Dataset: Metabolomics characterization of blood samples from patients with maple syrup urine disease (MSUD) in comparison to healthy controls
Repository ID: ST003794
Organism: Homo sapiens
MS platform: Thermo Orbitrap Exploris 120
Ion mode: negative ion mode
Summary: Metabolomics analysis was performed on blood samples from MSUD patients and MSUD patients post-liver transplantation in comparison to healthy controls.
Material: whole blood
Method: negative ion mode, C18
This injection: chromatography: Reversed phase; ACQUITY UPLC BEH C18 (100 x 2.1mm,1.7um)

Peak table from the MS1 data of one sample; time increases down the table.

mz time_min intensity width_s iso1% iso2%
357.020 0.43 8.7e5 1 - -
290.037 0.43 8.5e5 2 - -
210.950 0.43 8.4e5 1 - -
280.908 0.43 6.1e5 1 - -
364.986 0.43 4.7e5 1 - -
276.020 0.43 2.9e5 1 - -
180.930 0.43 4.0e6 2 - -
238.931 0.43 3.8e6 3 - -
284.916 0.43 3.4e6 1 - -
312.885 0.43 3.3e6 1 - -
306.919 0.43 2.6e6 2 - -
328.859 0.43 2.4e6 2 - -
246.895 0.43 1.8e6 2 - -
322.893 0.43 1.7e6 3 - -
380.872 0.43 1.5e6 1 - -
396.846 0.43 1.5e6 1 - -
336.887 0.43 1.4e6 1 - -
290.903 0.43 1.3e6 2 - -
240.929 0.43 1.1e6 3 - -
464.833 0.43 1.1e6 1 - -
260.892 0.43 1.0e6 1 - -
330.856 0.43 8.9e5 2 - -
300.890 0.43 8.8e5 1 - -
314.882 0.43 8.6e5 1 - -
368.876 0.43 8.5e5 1 - -
96.965 0.43 8.2e5 2 - -
448.860 0.43 8.0e5 1 - -
390.880 0.43 7.9e5 2 - -
342.874 0.43 7.2e5 2 - -
308.916 0.43 6.9e5 2 - -
318.851 0.43 6.7e5 1 - -
286.874 0.43 6.2e5 1 - -
338.867 0.43 6.0e5 1 - -
448.839 0.43 5.8e5 1 - -
324.890 0.43 5.7e5 2 - -
166.961 0.43 4.0e5 1 - -
222.915 0.44 4.0e6 2 - -
260.871 0.44 3.1e6 2 - -
170.944 0.44 2.7e6 2 - -
296.890 0.44 1.7e6 2 - -
